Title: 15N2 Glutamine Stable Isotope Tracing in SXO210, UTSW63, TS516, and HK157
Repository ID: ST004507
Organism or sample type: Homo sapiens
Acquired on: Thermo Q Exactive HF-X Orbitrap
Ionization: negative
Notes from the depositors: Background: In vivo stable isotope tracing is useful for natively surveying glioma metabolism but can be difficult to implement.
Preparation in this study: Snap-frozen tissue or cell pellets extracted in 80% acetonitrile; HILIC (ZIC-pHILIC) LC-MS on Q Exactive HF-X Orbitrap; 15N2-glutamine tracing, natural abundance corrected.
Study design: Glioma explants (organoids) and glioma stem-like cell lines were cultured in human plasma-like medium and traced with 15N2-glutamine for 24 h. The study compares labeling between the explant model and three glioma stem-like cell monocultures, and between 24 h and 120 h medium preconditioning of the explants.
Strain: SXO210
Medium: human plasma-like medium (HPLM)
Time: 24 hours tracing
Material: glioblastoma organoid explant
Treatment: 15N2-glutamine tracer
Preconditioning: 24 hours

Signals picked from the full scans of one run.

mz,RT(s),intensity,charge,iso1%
222.874,361,2.3e5,-,-
243.899,361,1.1e5,-,-
249.955,361,8.3e4,-,-
363.906,361,6.1e4,-,-
183.984,361,5.4e4,-,-
366.881,361,4.6e4,-,-
228.867,361,4.5e4,-,-
222.952,361,4.3e4,-,-
375.177,362,1.7e5,1,22
148.970,362,1.3e5,-,-
92.975,362,1.1e5,-,-
226.870,362,9.0e4,-,-
164.938,362,4.5e4,-,-
83.025,363,4.2e5,-,-
109.041,363,3.2e5,-,-
91.030,363,9.5e4,-,-
132.056,363,9.4e4,-,-
147.963,363,7.6e4,-,-
82.030,363,6.4e4,-,-
118.041,363,6.1e4,-,-
223.919,363,5.1e4,-,-
281.903,363,4.8e4,-,-
284.878,363,4.8e4,-,-
125.035,363,4.5e4,-,-
223.798,363,4.2e4,-,-
140.986,364,1.8e5,-,-
219.977,364,7.9e4,-,-
159.965,364,7.4e4,-,-
305.922,364,6.9e4,-,-
119.947,365,1.2e5,-,-
265.929,365,9.2e4,-,-
156.998,365,8.7e4,-,-
269.139,365,4.5e4,-,-
383.983,365,3.9e4,-,-
143.991,367,5.6e5,-,-
154.947,367,1.7e5,-,-
101.981,367,1.6e5,-,-
156.954,367,4.5e4,-,-
136.863,368,5.0e4,-,-
87.047,368,4.2e4,-,-
119.059,370,1.4e5,-,-
286.973,370,8.2e4,-,-
256.938,370,5.1e4,-,-
508.964,370,3.9e4,-,-
260.879,370,3.9e4,-,-
127.897,371,1.6e5,-,-
147.030,371,9.3e4,-,-
157.027,371,4.3e4,-,-
232.975,375,9.2e4,-,-
141.030,375,6.3e4,-,-
416.022,375,4.2e4,-,-
119.038,376,1.1e5,-,-
196.065,377,1.1e5,-,-
175.996,377,5.7e4,-,-
139.015,377,4.4e4,-,-
162.019,377,4.3e4,-,-
460.937,377,4.3e4,-,-
106.041,378,3.3e5,-,-
119.059,378,1.7e5,-,-
141.014,378,9.9e4,-,-
466.896,378,6.0e4,-,-
334.895,378,5.6e4,-,-
486.973,378,4.4e4,-,-
150.042,378,4.2e4,-,-
128.037,378,3.9e4,-,-
311.974,378,3.8e4,-,-
141.020,379,1.5e5,-,-
328.984,379,1.4e5,-,-
203.082,379,7.9e4,-,-
114.024,379,4.5e4,-,-
171.027,381,2.6e5,-,-
148.044,381,9.5e4,-,-
421.001,381,7.2e4,-,-
247.013,381,6.5e4,-,-
338.941,381,5.9e4,-,-
270.975,381,5.4e4,-,-
518.921,381,5.1e4,-,-
288.986,381,4.9e4,-,-
416.898,381,4.0e4,-,-
157.994,382,1.4e5,-,-
236.918,382,1.3e5,-,-
90.971,382,9.6e4,-,-
384.950,382,9.6e4,-,-
384.893,382,8.8e4,-,-
174.002,382,7.7e4,-,-
187.001,382,6.8e4,-,-
482.870,382,4.9e4,-,-
286.953,382,4.7e4,-,-
542.940,382,4.6e4,-,-
115.021,383,2.4e5,-,-
302.947,383,1.6e5,-,-
318.921,383,1.3e5,-,-
200.002,383,8.9e4,-,-
225.287,384,1.2e5,-,-
338.998,384,1.0e5,-,-
420.944,384,6.3e4,-,-
136.863,384,6.2e4,-,-
400.867,384,5.7e4,-,-
125.900,385,3.8e5,-,-
129.056,385,3.4e5,-,-
344.958,385,1.9e5,-,-
400.924,385,7.0e4,-,-
79.957,385,6.5e4,-,-
322.967,385,4.3e4,-,-
140.986,386,2.5e5,-,-
352.105,386,1.0e5,-,-
360.989,386,9.1e4,-,-
156.912,386,8.5e4,-,-
452.949,386,5.0e4,-,-
192.958,386,4.7e4,-,-
558.914,386,4.0e4,-,-
173.082,386,3.9e4,-,-
119.011,388,1.6e5,-,-
121.039,388,1.0e5,-,-
241.973,388,5.4e4,-,-
98.967,388,4.9e4,-,-
466.953,388,4.7e4,-,-
276.936,388,4.6e4,-,-
584.950,388,4.5e4,-,-
436.918,388,4.3e4,-,-
94.972,388,4.1e4,-,-
119.025,388,4.0e4,-,-
112.015,388,3.9e4,-,-
124.040,389,3.5e5,-,-
94.030,389,8.3e4,-,-
119.031,389,6.2e4,-,-
403.000,389,4.0e4,-,-
144.975,389,3.9e4,-,-
242.966,390,4.0e5,1,15
113.024,390,2.4e5,-,-
232.975,390,1.1e5,-,-
478.986,390,7.6e4,-,-
128.004,390,7.1e4,-,-
368.976,390,5.6e4,-,-
482.927,390,5.6e4,-,-
359.015,390,3.9e4,-,-
147.030,391,9.3e4,-,-
442.935,391,6.9e4,-,-
166.993,391,4.5e4,-,-
322.972,391,4.5e4,-,-
106.041,392,3.0e5,-,-
234.976,392,1.8e5,-,-
232.924,392,1.8e5,-,-
194.906,392,1.7e5,-,-
116.928,392,1.6e5,-,-
143.021,392,1.3e5,-,-
215.129,392,1.2e5,-,-
426.961,392,8.4e4,-,-
116.043,392,5.7e4,-,-
254.961,392,4.1e4,-,-
157.028,392,4.0e4,-,-
307.112,392,3.9e4,-,-
354.972,393,7.6e4,-,-
152.002,395,2.5e5,-,-
83.025,395,1.7e5,-,-
278.929,395,1.3e5,-,-
141.020,395,1.1e5,-,-
272.969,395,6.9e4,-,-
129.019,396,6.0e5,-,-
225.287,396,9.0e4,-,-
216.943,396,4.5e4,-,-
332.981,396,4.0e4,-,-
173.082,396,3.9e4,-,-
125.035,396,3.9e4,-,-
123.009,397,7.0e4,-,-
368.078,397,4.7e4,-,-
87.020,397,4.4e4,-,-
160.061,397,4.2e4,-,-
238.994,398,1.2e5,-,-
196.065,398,1.1e5,-,-
116.072,399,4.3e5,-,-
196.059,399,7.8e4,-,-
136.863,399,6.4e4,-,-
217.062,399,4.5e4,-,-
198.074,399,4.4e4,-,-
114.056,400,3.0e5,-,-
151.061,400,1.1e5,-,-
119.031,400,7.4e4,-,-
165.058,400,5.6e4,-,-
228.951,400,4.4e4,-,-
121.032,401,3.6e5,-,-
263.012,401,1.1e5,-,-
374.992,401,9.7e4,-,-
219.007,401,6.5e4,-,-
284.990,401,5.0e4,-,-
156.954,401,5.0e4,-,-
139.003,403,4.3e4,-,-
381.009,404,1.8e5,-,-
220.996,404,1.0e5,-,-
124.004,404,7.9e4,-,-
324.043,404,4.2e4,-,-
376.906,404,4.2e4,-,-
115.003,405,4.3e5,-,-
89.941,405,6.6e4,-,-
209.004,405,4.9e4,-,-
202.987,406,5.4e5,1,6
140.986,406,3.2e5,-,-
83.025,406,2.3e5,-,-
160.977,406,1.2e5,-,-
187.010,406,9.0e4,-,-
